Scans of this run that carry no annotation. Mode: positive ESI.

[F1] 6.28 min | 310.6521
mass/charge	rel. int.
284.047	16
267.040	11
266.038	100
254.206	6
249.029	7
248.026	70
240.059	28
238.042	54
230.017	24
222.048	23
220.032	31
213.168	9
204.038	13
202.022	26
199.153	8
186.027	19
185.136	7
184.010	14
159.121	7
157.106	8
147.121	9
145.105	14
133.105	11
123.049	16
119.090	12
107.091	8
105.075	8
93.074	6

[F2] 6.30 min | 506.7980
mass/charge	rel. int.
465.254	17
449.259	19
448.245	7
447.248	25
431.242	10
430.234	8
429.231	20
411.225	7
358.284	12
357.280	50
356.269	33
355.265	100
337.254	6
311.158	8
284.048	17
267.038	7
266.037	62
248.026	55
247.171	8
231.032	7
230.016	22
192.070	8
163.155	6
161.138	8
159.121	8
146.065	11
135.123	6
121.107	11

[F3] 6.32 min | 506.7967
mass/charge	rel. int.
505.288	14
505.251	6
465.255	12
450.265	7
449.259	21
447.242	31
431.251	15
430.237	6
429.226	10
358.291	7
357.280	40
356.268	22
355.266	100
337.254	8
311.159	8
284.047	13
267.039	12
266.037	78
248.028	46
247.169	9
245.160	9
230.019	21
211.152	7
159.117	6
135.118	7
119.089	6
95.091	6
81.079	9

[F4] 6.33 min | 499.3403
mass/charge	rel. int.
499.340	100
497.805	26
497.310	51
479.313	4
462.295	3
461.795	14
461.292	12
357.279	2
334.245	2
333.245	7

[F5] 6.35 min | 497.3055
mass/charge	rel. int.
497.307	100
495.306	15
479.320	3
462.292	5
461.796	20
461.295	37
449.254	6
435.257	3
403.232	3
397.237	3
385.237	4
367.220	5
334.245	3
333.243	7
259.137	5
230.123	6
201.095	5
194.110	3
184.077	22
133.092	3
131.076	12
125.005	4
123.050	4
117.098	5
104.113	3
103.081	7
86.102	3
81.076	3

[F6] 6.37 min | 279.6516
mass/charge	rel. int.
257.115	7
240.104	24
225.134	9
216.980	12
216.133	9
210.928	8
198.972	19
197.109	7
190.967	8
184.078	100
181.031	11
180.962	19
179.089	7
172.955	8
170.085	11
162.952	25
154.947	10
136.938	16
131.006	11
125.005	43
121.105	9
112.995	12
107.091	12
104.111	26
95.093	13
93.076	13
86.103	14
81.076	14

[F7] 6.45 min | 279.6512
mass/charge	rel. int.
240.102	6
228.984	10
216.982	20
210.973	11
198.972	28
192.961	5
190.968	12
185.081	6
184.078	100
180.962	25
172.957	16
163.019	5
162.952	15
154.947	23
149.018	11
139.036	7
136.937	23
131.006	19
125.005	25
118.925	9
112.996	26
104.113	40
95.091	7
86.103	13
81.077	7

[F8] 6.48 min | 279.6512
mass/charge	rel. int.
240.106	6
228.981	16
216.983	17
210.972	13
198.971	28
192.964	6
190.966	9
184.078	100
180.962	25
172.957	14
163.022	7
162.951	12
154.946	23
149.017	13
139.037	12
136.936	25
131.008	19
125.005	32
118.926	10
112.996	22
109.106	4
105.075	5
104.112	54
98.989	4
95.091	11
86.102	14
81.076	4

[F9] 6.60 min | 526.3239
mass/charge	rel. int.
526.324	100
493.301	2
491.319	5
490.814	19
490.312	28
461.286	1
435.258	1
427.354	1
342.199	1
259.144	3
230.120	5
223.129	2
201.101	3
194.110	1
168.077	1
165.096	4
160.061	1
147.121	2
133.104	1
131.075	8
126.026	1
117.098	1
109.107	1
103.081	2
89.063	1
59.058	1

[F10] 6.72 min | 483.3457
mass/charge	rel. int.
483.345	100
481.330	7
481.253	1
480.286	1
465.326	1
463.284	1
446.282	1
340.296	1
339.293	2
333.242	2
201.163	1
189.130	1
184.076	1
151.082	1
126.026	1
104.113	1

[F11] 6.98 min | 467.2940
mass/charge	rel. int.
467.293	100
465.300	28
465.260	4
355.217	6
331.200	4
292.302	15
189.134	8
188.078	4
149.100	13

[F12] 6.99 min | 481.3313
mass/charge	rel. int.
481.330	100
479.312	2
479.280	2
478.298	1
445.783	2
445.280	4
355.216	2
318.250	4
317.248	7
315.228	1
240.103	2
224.094	3
187.042	4
184.077	10
181.032	3
180.067	1
165.094	2
161.138	1
149.099	2
125.005	7
104.112	10
86.102	3

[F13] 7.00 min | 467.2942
mass/charge	rel. int.
467.294	100
465.298	24
315.230	9
310.316	7
189.130	6
155.017	6
149.101	20
131.078	5

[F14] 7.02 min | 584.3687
mass/charge	rel. int.
584.367	100
549.854	2
549.358	7
548.859	20
548.355	29
548.293	1
519.333	1
259.139	2
230.121	3
201.100	2
175.136	1
133.090	1
132.078	1
131.075	16
103.081	3

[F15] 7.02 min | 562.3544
mass/charge	rel. int.
562.353	100
559.331	1
527.844	1
527.344	5
527.284	1
526.842	15
526.342	24
497.324	1
491.300	1
403.237	1
353.247	1
345.195	2
327.183	1
288.162	1
259.140	2
230.121	2
223.132	1
201.101	2
192.072	1
146.066	1
132.080	1
131.076	14
117.096	1
103.081	3

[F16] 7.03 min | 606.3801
mass/charge	rel. int.
606.378	100
603.406	2
603.353	1
571.881	2
571.373	6
570.870	15
570.368	25
557.285	2
539.275	1
537.324	1
343.227	1
327.187	2
288.162	1
259.142	2
230.122	2
223.134	2
219.112	1
201.101	2
189.118	2
175.138	2
142.943	2
132.079	2
131.075	14
103.082	1

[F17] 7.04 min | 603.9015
mass/charge	rel. int.
602.363	7
601.373	7
600.342	5
571.376	24
570.868	66
570.369	100
557.277	4
539.276	6
486.257	6
429.295	5
419.226	5
403.236	4
327.184	8
230.121	12
217.036	6
214.051	5
201.101	11
190.956	4
189.116	4
177.116	5
175.134	10
172.942	5
131.075	91
117.096	7
103.081	8

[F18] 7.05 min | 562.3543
mass/charge	rel. int.
562.354	100
560.340	1
559.328	2
527.851	1
527.346	5
526.846	18
526.342	25
403.230	1
385.220	1
371.251	1
327.180	2
259.142	2
230.119	2
201.102	3
175.139	2
131.076	11
117.096	4
103.081	3
85.071	2
59.057	1

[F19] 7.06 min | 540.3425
mass/charge	rel. int.
540.339	100
505.333	6
504.831	18
504.328	27
497.352	1
415.257	1
337.213	1
327.191	2
259.145	2
230.123	3
201.103	2
175.138	2
132.107	3
131.075	9
117.097	2
103.081	3

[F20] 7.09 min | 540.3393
mass/charge	rel. int.
540.340	100
537.329	1
512.341	1
511.842	1
511.338	2
505.837	1
505.330	3
504.834	4
504.331	10
477.265	1
451.269	1
419.223	1
389.260	1
303.138	1
259.141	1
255.161	1
201.100	1
175.137	3
132.081	1
131.074	5
117.097	4
103.080	1
103.044	1
87.050	1

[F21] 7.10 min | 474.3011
mass/charge	rel. int.
474.301	100
439.292	7
438.793	22
438.288	32
430.307	3
281.169	3
201.104	8
201.012	3
194.114	4
174.095	5
165.097	3
139.029	3
135.121	5
133.108	5
131.077	6

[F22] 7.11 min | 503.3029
mass/charge	rel. int.
503.303	100
501.358	13
501.317	3
500.377	5
474.293	3
469.286	4
467.792	18
467.292	29
453.282	3
452.276	16
451.275	62
434.264	10
433.264	33
416.255	3
415.254	12
397.242	5
331.170	3
327.182	3
184.076	4
174.097	3
132.081	3
131.074	8

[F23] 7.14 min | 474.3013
mass/charge	rel. int.
474.301	100
439.280	4
438.797	21
438.290	31
259.145	3
230.121	5
202.111	3
201.099	5
194.111	3
179.113	4
174.095	4
149.104	4
133.106	3
131.074	4
123.125	3
107.089	3

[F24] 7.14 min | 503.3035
mass/charge	rel. int.
503.304	100
501.358	13
501.324	7
500.381	7
474.302	3
468.294	3
467.790	10
467.293	26
452.282	7
451.277	37
443.360	3
434.266	6
433.264	21
416.266	4
415.254	9
389.220	3
375.201	3
184.080	5
151.082	3
131.076	7
117.098	4
103.046	5

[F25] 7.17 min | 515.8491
mass/charge	rel. int.
514.271	47
513.355	100
494.361	40
491.294	39
489.826	41
489.330	97
489.284	32
482.816	43
482.317	46
445.243	53
433.243	58
353.209	44
331.212	32
317.161	80
313.203	39
117.096	73
103.044	71

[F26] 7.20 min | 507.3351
mass/charge	rel. int.
505.321	100
504.307	8
487.310	20
477.324	21
474.805	5
474.298	18
469.298	6
459.315	11
458.828	4
458.341	9
452.288	5
433.220	4
375.206	5
184.078	6
131.073	4
121.110	5
95.091	6
83.090	4

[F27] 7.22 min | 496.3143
mass/charge	rel. int.
496.315	100
493.302	3
467.315	4
449.253	3
447.257	3
435.245	2
431.251	2
355.185	3
333.251	3
184.078	5
163.152	2
155.015	11
117.060	2
98.989	3

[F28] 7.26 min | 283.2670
mass/charge	rel. int.
247.244	15
191.183	19
181.164	11
177.168	18
167.148	14
163.153	35
153.132	24
149.137	70
139.117	33
136.125	10
135.122	100
125.101	27
123.122	12
121.106	85
111.121	15
111.086	30
109.107	40
107.091	82
97.107	50
97.070	53
95.091	62
93.076	72
91.060	11
83.091	61
83.056	10
81.076	58
79.061	29
69.076	31

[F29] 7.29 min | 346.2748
mass/charge	rel. int.
346.274	100
179.148	11

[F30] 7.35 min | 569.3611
mass/charge	rel. int.
569.361	100
541.361	1
540.860	1
540.359	2
535.307	1
533.352	2
477.272	1
419.229	2
371.241	1
361.181	2
313.200	1
303.148	1
255.163	1
238.122	1
233.179	1
175.137	2
165.094	1
157.124	1
157.107	1
147.070	1
131.075	1
117.096	2
103.081	1
103.046	1
99.085	1
87.050	1

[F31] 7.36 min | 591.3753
mass/charge	rel. int.
591.375	100
579.328	1
563.376	1
562.872	4
562.377	2
555.866	1
555.367	2
521.297	1
463.248	1
455.340	1
447.303	1
405.211	1
347.169	2
343.173	1
331.213	1
313.200	2
289.133	1
255.161	1
233.177	1
231.117	1
175.138	2
175.118	1
157.128	1
151.079	1
148.007	1
117.098	4
103.044	2
87.050	1

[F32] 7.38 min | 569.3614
mass/charge	rel. int.
569.362	100
541.357	1
540.863	1
540.359	2
535.308	2
533.851	1
533.349	2
513.295	1
477.271	2
447.298	1
419.229	2
389.248	2
361.187	2
303.145	1
233.176	1
205.110	1
175.137	2
165.098	2
157.129	1
118.101	1
117.097	2
115.081	1
103.045	3
99.087	1
87.049	1

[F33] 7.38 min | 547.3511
mass/charge	rel. int.
547.348	100
545.367	1
519.338	1
518.839	1
518.344	2
511.834	1
511.332	1
505.336	1
492.288	1
491.289	1
488.282	1
487.280	4
433.243	2
375.201	3
341.309	1
331.216	1
317.163	1
313.206	1
258.117	1
233.179	1
184.078	12
175.138	2
131.073	1
117.098	1
108.092	1
104.112	4
103.043	1
87.050	1

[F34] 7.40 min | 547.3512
mass/charge	rel. int.
547.349	100
545.361	2
545.296	1
523.327	1
518.846	2
518.345	4
512.341	1
511.833	1
511.340	2
491.297	1
488.290	1
487.286	5
433.244	3
375.198	2
345.249	1
331.209	1
317.163	1
258.114	1
255.160	1
245.118	1
184.078	17
175.139	1
157.127	1
146.990	1
117.096	3
115.082	1
104.113	6
103.044	2

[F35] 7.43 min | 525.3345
mass/charge	rel. int.
525.335	100
506.361	4
341.310	6
258.112	4
185.082	6
184.078	90
125.004	4
104.113	18

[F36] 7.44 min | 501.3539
mass/charge	rel. int.
501.357	100
499.378	17
499.280	3
498.370	3
467.812	6
467.307	8
355.221	2

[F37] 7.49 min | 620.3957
mass/charge	rel. int.
620.394	100
618.413	1
617.376	1
591.905	1
585.385	2
584.887	10
584.385	14
540.006	2
403.234	1
389.248	1
343.221	1
322.249	3
321.246	8
189.117	1
175.137	3
132.078	1
131.075	8
117.096	4
103.082	2
59.057	1

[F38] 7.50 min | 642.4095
mass/charge	rel. int.
642.408	100
614.411	1
613.914	2
613.411	2
607.895	1
607.387	1
606.902	4
606.396	7
519.322	1
470.374	1
469.370	2
355.218	1
344.225	1
343.227	2
321.235	1
313.198	1
233.179	1
199.027	1
189.116	1
186.126	1
175.138	3
165.094	3
131.076	5
117.096	2
103.081	1
103.044	1

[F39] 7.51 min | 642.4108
mass/charge	rel. int.
642.409	100
613.912	2
613.408	2
607.396	2
606.902	4
606.398	5
565.324	1
469.367	3
449.236	1
389.252	1
346.275	1
343.225	1
333.154	1
291.219	1
275.108	1
259.141	1
255.159	1
233.179	2
175.139	3
165.094	1
157.109	1
133.094	1
131.076	4
118.100	1
117.096	5
103.080	1
103.046	2

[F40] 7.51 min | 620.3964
mass/charge	rel. int.
620.396	100
618.391	1
617.401	1
616.865	1
591.892	2
591.392	2
585.398	2
584.887	6
584.387	8
540.002	1
521.292	1
405.214	1
371.212	1
347.180	1
322.249	1
321.246	4
313.205	1
230.121	1
175.138	2
157.108	1
149.137	1
131.075	5
117.095	4
115.081	1
103.081	1

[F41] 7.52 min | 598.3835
mass/charge	rel. int.
598.382	100
595.365	1
593.346	1
570.380	1
569.886	1
569.380	2
563.371	1
562.876	5
562.371	6
462.267	1
457.327	1
419.223	1
403.362	1
371.243	1
313.199	1
303.142	1
299.262	1
291.218	1
233.181	1
175.136	2
131.075	3
117.096	3
115.082	1
103.080	1
103.045	2
99.086	1
87.052	1
59.059	1

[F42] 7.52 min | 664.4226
mass/charge	rel. int.
664.421	100
662.463	1
662.392	1
661.455	1
635.923	3
635.420	1
631.866	1
628.899	2
628.416	3
628.365	1
609.336	1
551.310	1
505.347	1
435.223	2
377.183	2
319.143	3
313.193	1
233.176	1
207.121	1
175.136	4
131.076	2
117.097	5
108.092	1
103.044	2
89.069	1
81.038	1

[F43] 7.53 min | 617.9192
mass/charge	rel. int.
616.355	36
592.393	19
591.894	37
591.409	28
585.395	27
584.884	45
584.382	68
579.334	15
540.008	21
505.335	18
463.247	15
405.212	28
347.171	20
331.212	17
321.242	27
289.142	16
255.163	18
234.184	19
233.179	59
175.137	100
157.129	26
131.075	68
117.096	88
103.044	34
99.086	33
87.051	25

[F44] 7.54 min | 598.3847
mass/charge	rel. int.
598.383	100
593.355	1
570.377	1
569.885	1
569.376	2
563.372	1
562.878	2
562.368	1
535.309	1
478.266	1
477.275	1
457.333	1
419.224	1
389.251	1
371.241	1
361.189	1
303.149	1
245.102	1
233.180	1
176.142	1
175.139	3
157.131	1
157.107	1
147.070	1
131.075	2
117.097	3
103.045	1
99.087	1

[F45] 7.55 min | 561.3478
mass/charge	rel. int.
561.346	100
559.362	1
558.370	1
532.846	1
532.339	2
526.338	6
525.836	20
525.336	26
496.331	3
389.212	1
327.181	1
288.162	1
189.116	1
175.137	1
161.124	1
131.075	10
117.095	2
103.081	2

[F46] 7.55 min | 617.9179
mass/charge	rel. int.
616.345	35
614.917	22
614.402	24
591.900	20
591.396	64
584.382	31
580.334	17
579.336	29
521.300	26
463.262	43
405.210	23
389.252	24
347.172	28
321.243	25
313.198	21
289.133	22
255.161	19
233.177	43
176.141	17
175.138	100
163.101	30
157.128	17
147.073	18
133.093	16
131.078	21
117.097	95
103.045	45
81.038	20

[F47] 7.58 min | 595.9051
mass/charge	rel. int.
594.352	23
593.351	37
569.883	36
569.382	60
563.368	14
562.368	15
535.310	43
478.276	15
477.268	45
420.226	17
419.228	47
389.255	26
362.190	14
361.186	34
313.202	34
303.147	19
255.160	23
233.178	33
209.098	17
176.143	15
175.137	90
157.127	17
147.068	34
118.100	15
117.096	100
115.081	14
103.045	50
87.051	22

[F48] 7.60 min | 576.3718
mass/charge	rel. int.
576.369	100
573.359	1
549.325	2
548.376	1
547.869	1
547.369	2
540.362	1
505.335	1
491.288	1
487.327	1
447.293	1
434.251	1
433.242	1
389.256	1
375.200	2
371.243	1
332.194	1
331.216	1
317.163	2
313.202	1
233.179	1
175.135	2
157.124	1
131.077	1
117.097	3
103.046	1
99.085	1

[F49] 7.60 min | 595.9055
mass/charge	rel. int.
594.358	27
593.356	75
592.910	27
570.386	27
569.873	27
569.378	84
562.372	30
535.318	64
477.270	54
419.226	57
361.185	41
331.211	38
313.205	52
303.142	25
255.161	23
233.177	50
205.113	42
186.130	29
176.145	32
175.138	100
157.110	38
147.072	47
131.074	33
118.099	24
117.096	71
103.080	27
103.042	48
87.049	27

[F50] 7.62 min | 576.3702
mass/charge	rel. int.
576.370	100
574.431	1
573.356	1
549.319	1
548.371	1
547.863	2
547.368	3
545.367	1
491.285	2
434.245	1
433.244	2
389.251	1
375.204	1
371.243	2
317.165	1
314.211	1
313.200	1
259.118	1
255.159	1
233.178	1
216.106	1
175.138	2
161.085	1
117.095	3
104.049	1
103.045	3
99.085	1
87.050	1

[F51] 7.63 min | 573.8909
mass/charge	rel. int.
549.324	69
547.870	46
547.369	82
491.287	65
434.242	38
433.244	88
375.202	69
317.160	33
255.162	40
175.136	84
157.109	50
117.096	100
115.081	48
103.044	83
101.105	41
87.050	33

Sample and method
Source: Mus musculus
Instrument: impact
Study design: Fecal metabolomics of mice infected with Trypanosoma cruzi (Chagas disease model) compared with uninfected mice. Feces were collected repeatedly from before infection up to 90 days post-infection.
Latitude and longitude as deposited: 32.84 N, 117.26 W
Extract: 50% methanol
Time: day 21 post-infection
Material: feces
Treatment: Trypanosoma cruzi infection (CL+Luc)
Method: LC-MS C18 positive ESI, maXis Impact
Infection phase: post
Health: Chagas disease (infected)
